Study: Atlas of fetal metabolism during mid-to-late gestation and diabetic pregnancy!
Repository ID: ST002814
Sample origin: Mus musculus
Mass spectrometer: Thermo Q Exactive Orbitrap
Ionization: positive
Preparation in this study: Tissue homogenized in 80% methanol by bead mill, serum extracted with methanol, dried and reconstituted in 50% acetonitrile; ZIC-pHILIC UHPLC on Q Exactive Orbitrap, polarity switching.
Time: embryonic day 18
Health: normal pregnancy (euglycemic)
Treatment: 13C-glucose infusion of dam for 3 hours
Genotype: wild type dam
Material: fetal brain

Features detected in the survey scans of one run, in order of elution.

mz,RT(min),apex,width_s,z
614.8107,16.61,2.3e4,24,-
212.0580,16.61,1.5e4,48,-
892.7787,16.61,1.4e4,14,-
777.7965,16.61,1.3e4,14,-
216.0661,16.61,1.3e4,38,-
168.9693,16.61,1.2e4,24,-
169.0036,16.61,1.2e4,31,-
804.7548,16.61,8.7e3,17,-
717.3292,16.61,8.5e3,14,-
945.7614,16.61,7.8e3,14,-
203.2228,16.61,5.5e3,162,-
274.9354,16.67,1.6e5,31,-
212.9354,16.67,5.5e4,28,-
105.0426,16.67,2.7e4,31,-
142.0054,16.67,2.6e4,77,-
766.8053,16.67,2.5e4,14,-
682.8237,16.67,2.2e4,17,-
640.8323,16.67,2.0e4,21,-
724.8146,16.67,1.9e4,14,-
671.8322,16.67,1.9e4,17,-
147.9978,16.67,1.8e4,24,-
713.8237,16.67,1.8e4,14,-
850.7878,16.67,1.8e4,17,-
808.7965,16.67,1.7e4,17,-
693.8144,16.67,1.7e4,14,-
629.8416,16.67,1.7e4,14,-
735.8048,16.67,1.6e4,14,-
819.7868,16.67,1.6e4,17,-
861.7795,16.67,1.5e4,14,-
755.8148,16.67,1.5e4,14,-
598.8412,16.67,1.3e4,14,-
934.7698,16.67,1.1e4,17,-
797.8058,16.67,1.1e4,14,-
609.8319,16.67,1.1e4,14,-
976.7619,16.67,8.9e3,14,-
903.7692,16.67,8.7e3,14,-
143.9847,16.67,7.3e3,17,-
165.0119,16.67,7.3e3,24,-
202.1438,16.67,5.7e3,243,-
648.8198,16.73,4.1e4,14,-
732.8016,16.73,3.7e4,14,-
564.8377,16.73,3.5e4,14,-
816.7842,16.73,2.9e4,17,-
502.8373,16.73,2.8e4,14,-
900.7663,16.73,2.4e4,11,-
128.9140,16.73,2.3e4,17,-
626.8377,16.73,2.0e4,17,-
670.8015,16.73,2.0e4,14,-
84.9117,16.73,2.0e4,28,-
710.8196,16.73,2.0e4,14,-
462.8190,16.73,1.9e4,14,-
586.8194,16.73,1.9e4,14,-
692.7833,16.73,1.6e4,11,-
794.8018,16.73,1.2e4,14,-
86.9091,16.73,8.5e3,17,-
312.8912,16.79,1.3e5,17,-
290.8834,16.79,1.0e5,17,-
334.8730,16.79,9.4e4,17,-
396.8734,16.79,6.5e4,17,-
542.8558,16.79,6.2e4,17,-
356.8548,16.79,5.2e4,17,-
374.8915,16.79,3.5e4,14,-
418.8555,16.79,3.4e4,17,-
396.8475,16.79,2.8e4,17,-
664.7935,16.79,2.6e4,14,-
480.8556,16.79,2.5e4,17,-
144.9726,16.79,2.5e4,14,-
268.9015,16.79,2.3e4,14,-
458.8735,16.79,2.1e4,17,-
440.8378,16.79,2.0e4,14,-
726.7928,16.79,1.6e4,14,-
252.8892,16.79,1.5e4,14,-
224.9119,16.79,1.5e4,14,-
714.7669,16.79,1.0e4,17,-
350.8470,16.84,6.0e4,17,-
306.8574,16.84,5.6e4,17,-
290.9094,16.84,5.5e4,17,-
228.9093,16.84,5.5e4,17,-
558.8296,16.84,4.8e4,14,-
412.8472,16.84,4.5e4,14,-
186.9178,16.84,4.0e4,17,-
372.8288,16.84,2.6e4,14,-
272.0323,16.84,1.6e4,55,-
228.0062,16.84,9.2e3,24,-
222.9168,16.84,9.0e3,14,-
328.8651,16.90,1.0e5,17,-
322.8314,16.90,5.0e4,20,-
366.8210,16.90,5.0e4,17,-
428.8213,16.90,4.9e4,17,-
574.8038,16.90,4.7e4,14,-
612.7593,16.90,3.1e4,17,-
390.8654,16.90,2.9e4,14,-
144.9460,16.90,2.8e4,17,-
268.8630,16.90,2.8e4,14,-
144.8810,16.90,2.6e4,17,-
490.8216,16.90,2.4e4,14,-
144.9743,16.90,2.1e4,24,-
144.9095,16.90,1.8e4,17,-
284.8754,16.90,1.3e4,14,-
246.8814,16.90,9.2e3,14,-
122.9455,16.96,1.8e5,34,-
344.8391,16.96,1.1e5,24,-
306.8832,16.96,7.3e4,20,-
244.8831,16.96,7.0e4,20,-
202.8916,16.96,6.9e4,24,-
80.9543,16.96,5.4e4,34,-
590.7776,16.96,5.1e4,17,-
284.8370,16.96,3.8e4,38,-
628.7333,16.96,3.3e4,38,-
160.9231,16.96,3.3e4,17,-
728.6890,16.96,3.3e4,38,1
160.8466,16.96,3.2e4,24,-
406.8394,16.96,3.0e4,31,-
712.7152,16.96,2.3e4,14,-
346.8369,16.96,2.2e4,28,-
528.7777,16.96,2.2e4,17,-
690.7329,16.96,1.8e4,17,-
446.7929,16.96,1.8e4,45,-
592.7758,16.96,1.8e4,24,-
630.7315,16.96,1.6e4,17,-
812.6708,16.96,1.6e4,14,-
124.9436,16.96,1.3e4,31,-
606.7513,17.01,6.2e4,45,-
444.7950,17.01,5.8e4,45,-
382.7949,17.01,4.7e4,48,-
338.8051,17.01,3.4e4,45,-
506.7955,17.01,3.1e4,41,-
94.9397,17.01,2.4e4,24,-
544.7514,17.01,2.4e4,45,-
222.9014,17.01,1.9e4,24,-
828.6448,17.01,1.7e4,38,-
384.7927,17.01,1.5e4,41,-
424.8110,17.01,1.4e4,31,-
94.9264,17.01,1.3e4,13,-
482.7516,17.01,1.2e4,45,-
790.6890,17.01,1.2e4,38,-
866.5993,17.01,1.1e4,34,-
725.6842,17.01,1.1e4,34,-
340.8034,17.01,1.0e4,38,-
708.7061,17.01,9.9e3,38,-
332.1612,17.01,7.6e3,45,-
322.8572,17.07,1.4e5,24,-
360.8129,17.07,1.4e5,31,-
218.8655,17.07,9.0e4,27,-
460.7690,17.07,7.3e4,55,-
300.8107,17.07,6.6e4,27,-
79.9902,17.07,6.4e4,28,-
422.8133,17.07,6.2e4,27,-
262.8552,17.07,5.3e4,24,-
660.6808,17.07,4.9e4,27,1
398.7690,17.07,4.7e4,31,-
378.7848,17.07,4.5e4,24,-
176.9374,17.07,4.4e4,20,-
644.7072,17.07,4.3e4,55,1
137.9801,17.07,4.1e4,90,-
362.8107,17.07,3.9e4,31,-
160.9550,17.07,3.7e4,24,-
94.9545,17.07,3.7e4,24,-
324.8549,17.07,3.1e4,31,-
354.7789,17.07,3.0e4,24,-
94.9195,17.07,2.6e4,17,-
176.8117,17.07,2.6e4,21,-
462.7669,17.07,2.3e4,58,-
608.7494,17.07,2.2e4,55,-
524.7674,17.07,1.8e4,51,-
160.8956,17.07,1.6e4,21,-
164.8974,17.07,1.6e4,28,-
846.6181,17.07,1.5e4,27,-
540.7413,17.07,1.5e4,21,-
400.7672,17.07,1.4e4,51,-
944.5769,17.07,1.4e4,31,-
928.6019,17.07,1.3e4,38,-
356.7770,17.07,1.3e4,17,-
734.6695,17.07,1.3e4,24,-
250.1547,17.07,1.2e4,48,-
562.7233,17.07,1.2e4,55,-
582.7070,17.07,1.2e4,55,-
695.6834,17.07,1.2e4,21,-
824.6366,17.07,1.1e4,27,-
81.9883,17.07,1.1e4,17,-
98.9262,17.07,1.1e4,24,-
776.6621,17.07,1.1e4,31,-
726.6836,17.07,1.0e4,31,-
602.7156,17.07,1.0e4,34,1
78.9749,17.07,9.8e3,31,-
798.5923,17.07,9.7e3,45,-
160.8923,17.07,9.1e3,24,-
652.6925,17.07,9.0e3,45,-
546.7492,17.07,9.0e3,51,-
280.8272,17.07,8.5e3,14,-
351.0984,17.07,8.3e3,20,-
787.6527,17.07,8.2e3,24,-
436.7245,17.07,8.1e3,45,-
595.7276,17.07,7.4e3,31,-
250.0370,17.07,7.3e3,51,-
767.6756,17.07,6.6e3,24,-
338.8311,17.13,1.7e5,20,-
232.8413,17.13,1.6e5,20,-
376.7869,17.13,1.2e5,24,-
238.8751,17.13,1.1e5,20,-
